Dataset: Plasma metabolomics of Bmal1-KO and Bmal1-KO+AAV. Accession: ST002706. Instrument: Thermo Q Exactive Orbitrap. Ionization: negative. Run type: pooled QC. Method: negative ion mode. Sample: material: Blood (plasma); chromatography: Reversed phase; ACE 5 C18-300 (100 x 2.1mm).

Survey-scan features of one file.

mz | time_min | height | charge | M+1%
199.899 | 0.86 | 2.5e4 | - | -
170.043 | 0.86 | 2.5e4 | - | -
219.864 | 0.86 | 2.5e4 | - | -
126.905 | 0.86 | 1.3e5 | - | -
161.850 | 0.86 | 1.2e5 | - | -
222.958 | 0.86 | 4.0e4 | - | -
180.899 | 0.87 | 1.0e5 | - | -
182.896 | 0.87 | 3.9e4 | 1 | 17
197.940 | 0.87 | 2.9e4 | - | -
256.822 | 0.87 | 2.4e4 | - | -
210.992 | 0.87 | 2.1e4 | - | -
211.831 | 0.87 | 2.0e4 | - | -
199.936 | 0.87 | 1.9e4 | - | -
265.015 | 0.87 | 1.8e4 | - | -
235.926 | 0.87 | 9.5e4 | - | -
148.949 | 0.87 | 7.0e4 | 1 | 15
232.914 | 0.87 | 3.0e4 | - | -
157.863 | 0.87 | 2.4e4 | - | -
149.009 | 0.87 | 1.9e4 | - | -
221.842 | 0.89 | 3.5e4 | - | -
265.849 | 0.89 | 3.1e4 | - | -
105.019 | 0.89 | 2.9e4 | - | -
219.845 | 0.89 | 7.1e4 | - | -
191.056 | 0.89 | 2.6e4 | - | -
154.946 | 0.89 | 2.1e4 | - | -
179.936 | 0.90 | 3.7e4 | - | -
114.056 | 0.90 | 2.4e4 | - | -
222.985 | 0.90 | 2.9e4 | - | -
238.931 | 0.90 | 2.3e4 | - | -
131.009 | 0.90 | 2.3e4 | - | -
110.975 | 0.90 | 4.5e4 | - | -
259.986 | 0.90 | 3.2e4 | - | -
267.994 | 0.90 | 2.4e4 | - | -
241.925 | 0.90 | 1.9e4 | - | -
75.008 | 0.91 | 1.7e5 | - | -
142.996 | 0.91 | 3.3e4 | - | -
127.022 | 0.91 | 2.0e4 | - | -
132.967 | 0.91 | 2.0e4 | - | -
168.836 | 0.92 | 4.7e4 | - | -
181.989 | 0.92 | 3.2e4 | - | -
170.833 | 0.93 | 6.7e4 | - | -
172.830 | 0.93 | 4.6e4 | - | -
341.108 | 0.93 | 4.0e4 | - | -
239.928 | 0.93 | 2.7e4 | - | -
174.828 | 0.93 | 2.0e4 | - | -
387.114 | 0.94 | 9.1e4 | - | -
230.955 | 0.94 | 2.4e4 | - | -
377.085 | 0.94 | 1.1e5 | 1 | 17
253.082 | 0.94 | 9.6e4 | - | -
240.002 | 0.94 | 6.6e4 | - | -
149.018 | 0.94 | 5.3e4 | - | -
143.072 | 0.94 | 4.0e4 | - | -
278.003 | 0.94 | 3.9e4 | - | -
202.046 | 0.94 | 3.1e4 | - | -
183.058 | 0.94 | 3.0e4 | - | -
347.109 | 0.94 | 3.0e4 | - | -
174.002 | 0.94 | 2.6e4 | - | -
202.085 | 0.94 | 2.6e4 | - | -
217.042 | 0.94 | 2.5e4 | - | -
237.108 | 0.94 | 2.4e4 | - | -
165.069 | 0.94 | 2.1e4 | - | -
241.999 | 0.94 | 2.0e4 | - | -
174.065 | 0.94 | 2.0e4 | - | -
331.136 | 0.94 | 1.9e4 | - | -
228.049 | 0.95 | 1.2e5 | 1 | 8
273.177 | 0.95 | 1.1e5 | - | -
142.051 | 0.95 | 1.1e5 | - | -
110.970 | 0.95 | 9.9e4 | - | -
159.046 | 0.95 | 8.0e4 | - | -
357.138 | 0.95 | 5.2e4 | - | -
259.027 | 0.95 | 5.1e4 | - | -
303.145 | 0.95 | 4.4e4 | - | -
234.057 | 0.95 | 4.2e4 | - | -
338.113 | 0.95 | 4.1e4 | - | -
241.014 | 0.95 | 4.0e4 | - | -
341.164 | 0.95 | 3.7e4 | - | -
247.061 | 0.95 | 3.6e4 | - | -
300.158 | 0.95 | 3.4e4 | - | -
221.055 | 0.95 | 3.4e4 | - | -
322.139 | 0.95 | 2.9e4 | - | -
331.026 | 0.95 | 2.9e4 | - | -
173.029 | 0.95 | 2.5e4 | - | -
347.090 | 0.95 | 2.4e4 | - | -
215.032 | 0.95 | 2.4e4 | - | -
250.995 | 0.95 | 1.9e4 | - | -
315.050 | 0.95 | 1.8e4 | - | -
267.169 | 0.95 | 1.4e5 | 1 | 8
316.131 | 0.95 | 1.4e5 | 1 | 12
269.055 | 0.95 | 1.2e5 | - | -
263.038 | 0.95 | 1.2e5 | - | -
115.070 | 0.95 | 1.1e5 | - | -
250.031 | 0.95 | 7.0e4 | 1 | 12
233.005 | 0.95 | 6.8e4 | - | -
184.093 | 0.95 | 5.3e4 | - | -
218.058 | 0.95 | 5.2e4 | - | -
134.078 | 0.95 | 4.9e4 | - | -
244.014 | 0.95 | 3.3e4 | - | -
224.028 | 0.95 | 3.2e4 | - | -
253.010 | 0.95 | 3.0e4 | - | -
248.998 | 0.95 | 2.9e4 | - | -
162.982 | 0.95 | 2.8e4 | - | -
130.062 | 0.95 | 2.8e4 | - | -
88.040 | 0.95 | 2.6e4 | - | -
343.112 | 0.95 | 2.5e4 | - | -
161.059 | 0.95 | 2.1e4 | - | -
321.069 | 0.95 | 2.1e4 | - | -
92.006 | 0.96 | 5.4e4 | - | -
116.071 | 0.96 | 4.0e4 | - | -
245.094 | 0.96 | 3.0e4 | - | -
243.053 | 0.96 | 2.8e4 | - | -
337.043 | 0.96 | 2.8e4 | - | -
253.029 | 0.96 | 2.8e4 | - | -
130.015 | 0.96 | 2.3e4 | - | -
133.991 | 0.96 | 2.4e4 | - | -
197.021 | 0.96 | 2.1e4 | - | -
148.028 | 0.97 | 3.7e4 | - | -
343.994 | 0.98 | 3.5e4 | - | -
250.144 | 0.98 | 2.1e4 | - | -
206.972 | 0.98 | 9.8e4 | - | -
154.919 | 0.98 | 2.9e4 | - | -
116.928 | 0.99 | 4.0e4 | - | -
182.056 | 0.99 | 8.6e4 | - | -
228.960 | 0.99 | 6.2e4 | - | -
205.839 | 1.00 | 5.6e4 | - | -
256.955 | 1.00 | 4.8e4 | - | -
119.035 | 1.00 | 2.8e4 | - | -
207.836 | 1.00 | 5.4e4 | - | -
255.822 | 1.00 | 2.7e4 | - | -
213.017 | 1.01 | 3.2e4 | - | -
177.040 | 1.02 | 2.6e4 | - | -
261.892 | 1.02 | 2.4e4 | - | -
98.956 | 1.03 | 4.0e4 | - | -
238.932 | 1.03 | 2.6e4 | - | -
92.007 | 1.04 | 5.6e4 | - | -
164.947 | 1.04 | 8.7e4 | - | -
92.007 | 1.06 | 5.6e4 | - | -
91.059 | 1.08 | 4.3e4 | - | -
171.986 | 1.08 | 2.3e4 | - | -
176.961 | 1.08 | 1.9e4 | - | -
273.056 | 1.09 | 1.4e5 | 1 | 8
351.000 | 1.09 | 7.3e4 | 1 | 11
114.986 | 1.09 | 6.6e4 | - | -
72.008 | 1.09 | 4.6e4 | - | -
366.972 | 1.09 | 4.1e4 | - | -
579.066 | 1.09 | 3.8e4 | 1 | 20
365.014 | 1.09 | 3.4e4 | - | -
166.018 | 1.09 | 2.8e4 | - | -
535.102 | 1.09 | 2.5e4 | - | -
481.056 | 1.09 | 2.3e4 | - | -
374.980 | 1.09 | 2.0e4 | - | -
291.083 | 1.09 | 1.9e4 | - | -
122.025 | 1.09 | 1.9e4 | - | -
134.028 | 1.09 | 9.6e4 | 1 | 4
557.084 | 1.09 | 6.5e4 | 1 | 22
346.988 | 1.09 | 5.3e4 | 1 | 7
305.004 | 1.09 | 4.5e4 | - | -
425.004 | 1.09 | 4.5e4 | - | -
386.997 | 1.09 | 3.9e4 | - | -
341.043 | 1.09 | 3.7e4 | - | -
335.023 | 1.09 | 3.0e4 | 1 | 25
357.042 | 1.09 | 3.0e4 | 1 | 11
418.987 | 1.09 | 2.4e4 | - | -
158.046 | 1.09 | 1.9e4 | - | -
601.048 | 1.10 | 2.0e4 | - | -
92.006 | 1.10 | 5.7e4 | - | -
116.983 | 1.10 | 3.0e4 | - | -
159.030 | 1.11 | 1.9e4 | - | -
174.002 | 1.11 | 6.5e4 | - | -
146.983 | 1.11 | 5.3e4 | - | -
196.072 | 1.12 | 9.2e4 | 1 | 8
264.060 | 1.12 | 1.9e4 | - | -
133.014 | 1.13 | 1.2e5 | 1 | 6
200.933 | 1.13 | 2.1e4 | - | -
187.942 | 1.13 | 3.7e4 | - | -
186.929 | 1.13 | 3.6e4 | - | -
188.933 | 1.13 | 2.7e4 | - | -
192.928 | 1.13 | 2.3e4 | - | -
115.003 | 1.14 | 1.9e4 | - | -
92.006 | 1.15 | 5.2e4 | - | -
83.036 | 1.15 | 2.1e4 | - | -
141.049 | 1.16 | 2.4e4 | - | -
132.868 | 1.16 | 1.1e5 | - | -
134.865 | 1.17 | 9.4e4 | - | -
201.049 | 1.17 | 4.0e4 | - | -
136.863 | 1.17 | 3.7e4 | - | -
420.193 | 1.17 | 4.5e4 | - | -
349.119 | 1.17 | 4.3e4 | - | -
270.009 | 1.17 | 2.2e4 | - | -
255.133 | 1.17 | 1.9e4 | - | -
228.085 | 1.17 | 1.9e4 | - | -
252.046 | 1.18 | 8.2e4 | 1 | 11
262.002 | 1.18 | 6.5e4 | 1 | 11
246.029 | 1.18 | 5.9e4 | - | -
174.030 | 1.18 | 3.2e4 | - | -
168.085 | 1.18 | 2.0e4 | - | -
230.052 | 1.18 | 2.7e4 | - | -
197.963 | 1.19 | 1.3e5 | - | -
170.942 | 1.20 | 6.6e4 | - | -
89.991 | 1.20 | 7.9e4 | - | -
149.937 | 1.20 | 3.0e4 | - | -
